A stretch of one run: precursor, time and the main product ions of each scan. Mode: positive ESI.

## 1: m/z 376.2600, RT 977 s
-----
157.205/50
236.247/32
293.364/293
295.258/33
301.067/69
302.260/213
303.279/64
318.336/96
319.344/58
320.330/105
330.378/66
344.392/81
358.439/999
359.334/318
-----

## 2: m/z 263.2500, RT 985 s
-----
123.096/127
135.127/73
137.162/36
149.163/84
161.148/41
165.186/55
175.171/159
177.207/36
189.188/67
193.222/47
207.214/111
219.238/39
245.270/999
246.241/48
-----

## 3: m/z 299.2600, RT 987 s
-----
121.138/68
151.128/41
155.201/69
177.223/80
183.232/62
199.236/58
229.147/106
239.273/50
257.237/194
264.288/141
271.321/448
272.185/81
281.298/999
282.347/605
-----

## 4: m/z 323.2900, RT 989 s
-----
123.115/988
127.139/293
137.155/362
149.131/363
163.139/385
165.189/365
211.261/260
221.237/360
239.221/315
249.295/271
253.308/266
265.326/757
267.218/692
304.345/999
-----

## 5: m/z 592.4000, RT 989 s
-----
103.039/999
104.042/217
105.043/103
121.065/85
122.068/43
147.065/77
165.091/73
210.120/50
233.191/79
234.193/84
235.118/51
277.216/95
278.220/141
279.223/90
-----

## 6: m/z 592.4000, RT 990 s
-----
235.175/386
236.191/277
277.303/296
278.303/380
279.249/270
321.346/164
322.350/306
323.306/160
461.336/370
462.371/999
463.350/725
573.865/158
574.557/783
575.537/810
-----

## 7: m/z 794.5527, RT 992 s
-----
479.313/21
507.305/12
563.370/786
581.381/90
591.366/22
629.417/54
647.428/999
665.438/195
-----

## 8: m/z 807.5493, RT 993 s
-----
103.039/14
227.200/10
545.361/16
563.369/302
581.381/48
591.364/35
629.418/39
647.428/999
665.438/254
675.424/25
731.485/129
749.495/125
807.553/36
-----

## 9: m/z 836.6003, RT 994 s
-----
462.286/28
479.312/67
489.294/32
497.324/52
507.308/69
545.359/37
563.370/999
573.355/36
581.381/191
591.364/93
629.419/30
647.428/730
665.438/129
731.482/34
-----

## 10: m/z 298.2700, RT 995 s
-----
120.146/21
127.148/18
154.171/135
165.168/18
171.122/18
172.142/29
179.165/42
183.215/16
200.216/170
207.264/17
245.298/76
251.309/32
280.328/313
281.313/999
-----

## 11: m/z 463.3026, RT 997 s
-----
331.384/17
370.883/182
387.661/17
404.791/67
405.455/999
406.496/56
407.455/90
418.714/21
421.399/22
431.741/48
445.525/512
446.471/229
447.369/24
455.023/42
-----

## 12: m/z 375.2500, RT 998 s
-----
217.226/44
259.229/344
259.836/25
274.299/747
291.319/999
292.292/100
301.328/40
317.344/184
318.305/207
319.316/33
330.379/43
331.357/66
333.373/28
357.408/111
-----

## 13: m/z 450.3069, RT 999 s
-----
338.386/13
387.406/18
390.329/23
392.351/11
405.325/999
406.256/52
414.501/11
415.392/14
418.422/11
431.483/32
432.457/161
433.450/123
-----

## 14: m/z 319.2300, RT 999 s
-----
135.130/89
149.124/75
165.134/37
179.160/89
191.242/115
193.151/36
197.247/340
217.249/217
235.212/31
245.271/32
261.321/40
263.259/63
283.307/59
301.375/999
-----

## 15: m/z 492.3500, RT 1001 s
-----
129.127/31
140.143/31
303.182/81
362.159/32
363.274/999
364.277/541
375.251/73
379.269/87
380.276/58
393.320/57
394.327/37
405.248/74
418.222/128
474.283/28
-----

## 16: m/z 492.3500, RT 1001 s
-----
281.268/15
363.430/999
364.433/365
380.440/116
393.439/82
394.433/44
405.395/609
406.262/21
418.481/55
436.484/49
473.533/48
474.497/204
475.560/33
483.717/32
-----

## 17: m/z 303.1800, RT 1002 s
-----
139.131/39
145.183/33
149.132/90
187.190/52
219.203/492
220.149/145
233.220/111
243.202/67
247.005/541
247.976/27
257.291/305
261.239/62
267.297/26
285.308/999
-----

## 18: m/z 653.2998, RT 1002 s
-----
499.393/11
523.423/15
541.312/199
551.517/12
579.403/92
597.398/999
598.159/62
607.398/17
634.686/10
635.581/47
-----

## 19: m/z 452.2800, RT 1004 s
-----
311.369/549
312.299/24
317.276/28
339.384/12
389.414/13
391.292/32
392.461/15
396.339/26
407.426/73
417.482/12
434.430/999
435.423/149
-----

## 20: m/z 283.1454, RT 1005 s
-----
137.130/87
151.070/97
163.187/65
165.180/47
211.204/64
223.265/83
227.229/381
227.931/52
237.248/48
247.291/326
248.311/54
264.318/76
265.293/999
266.247/99
-----

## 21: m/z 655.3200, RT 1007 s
-----
175.015/99
181.026/364
227.047/126
231.078/61
257.057/72
283.109/226
313.120/674
331.130/51
369.182/602
487.128/257
542.178/56
543.190/999
599.253/418
655.313/70
-----

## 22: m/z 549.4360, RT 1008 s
-----
103.039/105
104.042/26
105.043/22
121.065/13
140.143/13
165.091/15
278.219/17
279.222/11
283.187/50
395.312/87
436.336/13
437.310/688
477.391/12
549.436/999
-----

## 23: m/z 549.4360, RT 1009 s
-----
210.258/19
211.213/17
395.466/16
418.410/37
419.379/92
420.380/32
436.789/74
437.473/999
438.403/28
489.481/13
491.491/21
531.539/111
532.510/24
534.623/24
-----

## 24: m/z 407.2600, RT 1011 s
-----
185.175/72
186.203/57
303.362/329
304.328/999
305.278/539
305.906/60
349.405/19
351.382/26
371.444/19
375.350/47
376.426/433
377.413/612
388.428/29
389.444/234
-----

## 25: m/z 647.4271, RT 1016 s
-----
489.507/36
507.600/24
508.581/21
534.610/33
535.619/52
545.583/368
546.556/23
563.592/999
564.608/33
573.588/18
591.598/120
629.670/379
630.642/23
638.466/16
-----

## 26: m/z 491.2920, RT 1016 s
-----
136.067/11
363.375/29
417.340/232
418.051/17
419.362/32
435.367/222
455.428/24
473.404/999
474.070/62
-----

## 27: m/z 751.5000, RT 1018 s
-----
407.227/103
463.289/111
464.292/106
508.310/131
509.314/162
547.366/89
564.374/244
565.376/417
583.386/150
592.368/131
593.372/261
648.430/257
649.434/999
667.444/140
-----

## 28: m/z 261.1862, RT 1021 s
-----
135.126/462
149.131/661
163.157/704
175.163/153
177.115/910
177.837/104
187.197/129
191.208/456
201.239/83
203.219/107
205.204/505
217.271/129
233.230/95
243.246/999
-----

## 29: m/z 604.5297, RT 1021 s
-----
103.039/6
133.086/6
140.143/353
141.147/22
233.190/11
241.141/8
277.216/21
353.266/59
380.277/78
464.404/7
465.391/101
491.414/11
492.402/400
604.528/999
-----

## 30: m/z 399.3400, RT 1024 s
-----
199.196/98
255.207/115
277.311/32
299.232/918
339.316/86
340.396/67
341.377/999
342.385/39
343.293/89
353.324/56
354.408/55
355.440/40
381.364/456
382.206/77
-----

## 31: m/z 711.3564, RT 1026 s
-----
386.474/163
581.530/406
582.639/322
598.773/279
599.600/546
619.398/175
651.884/211
653.647/428
666.708/155
679.723/209
692.713/481
693.652/999
694.576/505
695.918/152
-----

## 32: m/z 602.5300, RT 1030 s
-----
140.166/180
461.657/17
490.597/999
491.452/38
530.651/15
539.643/13
544.617/20
566.625/14
567.526/19
570.611/17
571.861/22
584.695/98
585.611/125
593.837/197
-----

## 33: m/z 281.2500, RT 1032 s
-----
99.124/174
109.146/503
111.149/371
123.161/999
141.187/290
155.087/974
167.216/398
180.234/187
189.226/214
205.252/487
211.189/439
224.284/423
225.247/747
253.138/207
-----

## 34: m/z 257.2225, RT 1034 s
-----
112.141/201
127.145/13
135.142/15
144.183/999
153.159/46
154.156/90
155.182/120
170.146/805
173.222/19
187.216/61
197.176/24
201.142/48
229.178/20
239.278/138
-----

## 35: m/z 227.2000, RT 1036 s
-----
121.161/334
126.114/283
129.101/424
141.006/332
143.166/520
157.198/382
165.208/513
168.007/288
185.212/772
186.167/138
195.241/999
211.170/116
-----

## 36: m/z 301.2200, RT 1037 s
-----
149.152/482
151.080/93
175.219/159
190.027/84
191.145/206
201.240/894
217.226/866
231.267/476
245.222/999
246.033/212
255.288/310
264.113/297
284.336/281
292.249/196
-----

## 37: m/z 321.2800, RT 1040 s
-----
151.052/479
177.105/244
179.166/299
191.241/234
195.163/263
209.224/286
219.259/281
237.276/540
261.320/217
263.294/598
265.291/999
277.297/226
289.360/226
304.325/236
-----

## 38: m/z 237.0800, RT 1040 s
-----
116.968/537
134.978/74
149.060/21
152.989/21
195.036/999
219.138/51
237.083/121
-----

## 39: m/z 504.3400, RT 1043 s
-----
103.073/33
165.172/26
209.196/54
210.186/58
235.219/61
236.239/44
279.328/31
321.380/21
373.340/478
374.331/999
375.327/293
485.651/38
486.501/351
487.490/137
-----

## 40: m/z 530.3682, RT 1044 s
-----
291.310/117
292.305/115
335.359/131
336.346/174
359.397/118
373.306/999
389.439/94
403.317/194
404.420/345
467.451/123
485.500/863
486.559/92
512.551/386
513.452/152
-----

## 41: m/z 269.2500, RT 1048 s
-----
95.095/601
109.151/874
111.131/486
127.165/966
137.173/747
139.144/208
149.146/691
151.191/456
155.193/340
167.195/999
177.224/474
213.267/561
234.241/404
241.248/425
-----

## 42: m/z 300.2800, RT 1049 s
-----
74.072/180
127.116/85
141.173/147
141.981/52
151.169/166
202.118/52
215.171/36
247.304/468
263.977/999
264.839/148
269.296/38
292.076/438
-----

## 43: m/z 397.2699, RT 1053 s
-----
149.098/90
219.279/87
259.276/76
265.293/47
267.288/37
271.257/285
275.275/414
281.323/56
323.326/130
336.679/37
337.395/216
341.326/440
369.456/83
379.424/999
-----

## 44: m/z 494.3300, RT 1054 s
-----
104.107/509
125.000/18
140.143/14
184.073/999
258.110/24
311.258/28
380.275/120
381.279/288
382.281/50
417.238/12
446.367/14
476.313/80
494.324/179
-----

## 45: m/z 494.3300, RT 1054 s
-----
104.137/70
170.203/31
184.141/199
252.244/18
253.240/17
280.253/22
380.407/210
381.400/529
382.385/74
431.485/18
438.447/18
448.402/20
476.474/999
477.504/97
-----

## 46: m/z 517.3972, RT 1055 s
-----
98.096/38
140.107/62
277.213/42
362.267/30
363.274/191
364.282/23
388.282/186
390.298/31
431.336/999
444.344/42
445.352/22
461.334/54
487.399/71
517.397/326
-----

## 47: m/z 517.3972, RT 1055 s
-----
360.400/20
362.420/66
363.429/37
378.466/12
388.452/17
431.510/999
432.193/85
444.520/32
459.499/12
461.502/267
462.447/11
499.543/77
500.515/25
-----

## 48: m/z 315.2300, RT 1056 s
-----
117.076/229
135.110/266
137.818/149
149.078/649
150.046/202
165.048/171
175.097/138
229.228/179
233.265/969
233.973/219
258.224/263
259.324/999
273.301/402
298.315/956
-----

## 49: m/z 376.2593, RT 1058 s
-----
292.326/45
293.237/307
302.257/183
303.302/53
306.360/47
316.293/55
320.252/79
334.412/52
340.353/59
348.432/69
357.440/150
358.392/999
359.303/155
361.444/70
-----

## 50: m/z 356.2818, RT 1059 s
-----
268.311/999
268.949/92
271.288/10
321.367/35
339.396/85
341.417/56
-----

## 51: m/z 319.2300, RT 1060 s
-----
119.131/142
135.060/67
137.180/161
149.125/169
165.164/120
175.170/59
179.226/155
197.201/859
197.827/83
201.226/174
261.307/61
263.322/72
301.344/999
301.972/90
-----

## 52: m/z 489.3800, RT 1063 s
-----
105.141/94
119.120/72
209.264/44
229.221/92
233.260/72
247.295/51
265.256/52
293.233/193
335.417/85
369.333/223
377.444/999
378.434/56
383.344/218
471.562/152
-----

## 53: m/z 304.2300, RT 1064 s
-----
191.143/18
246.185/11
247.207/7
286.216/374
304.227/999
-----

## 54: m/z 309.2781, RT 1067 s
-----
109.142/105
135.108/32
149.179/71
151.162/81
177.193/35
197.249/277
209.240/36
225.276/35
235.221/80
239.203/37
253.270/166
263.317/61
291.323/999
292.327/148
-----

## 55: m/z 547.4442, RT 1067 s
-----
133.086/20
140.107/19
281.195/17
332.255/17
349.258/421
379.255/22
393.321/88
434.372/33
435.319/207
444.381/32
461.383/907
474.391/23
491.382/20
547.443/999
-----

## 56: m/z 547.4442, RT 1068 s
-----
282.318/29
349.378/248
350.163/12
379.343/18
394.457/27
405.435/17
435.452/395
436.067/18
460.691/31
461.530/999
474.555/28
491.556/21
529.571/83
530.566/141
-----

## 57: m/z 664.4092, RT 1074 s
-----
157.095/344
229.218/44
271.233/240
501.526/24
551.595/133
552.594/127
573.548/35
607.660/103
608.621/370
614.432/64
615.498/999
645.748/42
646.689/95
647.663/52
-----

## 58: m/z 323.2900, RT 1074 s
-----
109.076/76
127.113/32
163.149/58
197.217/30
201.215/80
209.215/111
210.249/96
221.239/28
223.283/31
239.261/31
267.252/121
294.289/35
305.340/999
306.215/65
-----

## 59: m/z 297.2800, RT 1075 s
-----
97.114/75
109.146/186
111.116/61
119.135/216
135.121/39
163.199/66
165.181/94
179.144/306
191.174/161
195.228/33
211.218/39
237.230/62
241.281/143
279.342/999
-----

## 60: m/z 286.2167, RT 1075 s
-----
140.092/171
163.182/157
175.202/293
177.120/368
196.241/124
202.204/172
203.197/148
215.065/320
216.162/161
228.153/162
243.271/196
250.309/556
258.325/599
269.309/999
-----

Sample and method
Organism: Homo sapiens
Instrument: LTQ Orbitrap Velos
Preparation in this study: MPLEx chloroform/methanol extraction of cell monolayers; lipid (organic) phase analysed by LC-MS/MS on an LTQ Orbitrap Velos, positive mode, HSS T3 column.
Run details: method: lipidomics LC-MS/MS positive mode, HSS T3 column, LTQ Orbitrap Velos; material: primary human airway epithelial cells; time: 24 h; treatment: mock infection
Data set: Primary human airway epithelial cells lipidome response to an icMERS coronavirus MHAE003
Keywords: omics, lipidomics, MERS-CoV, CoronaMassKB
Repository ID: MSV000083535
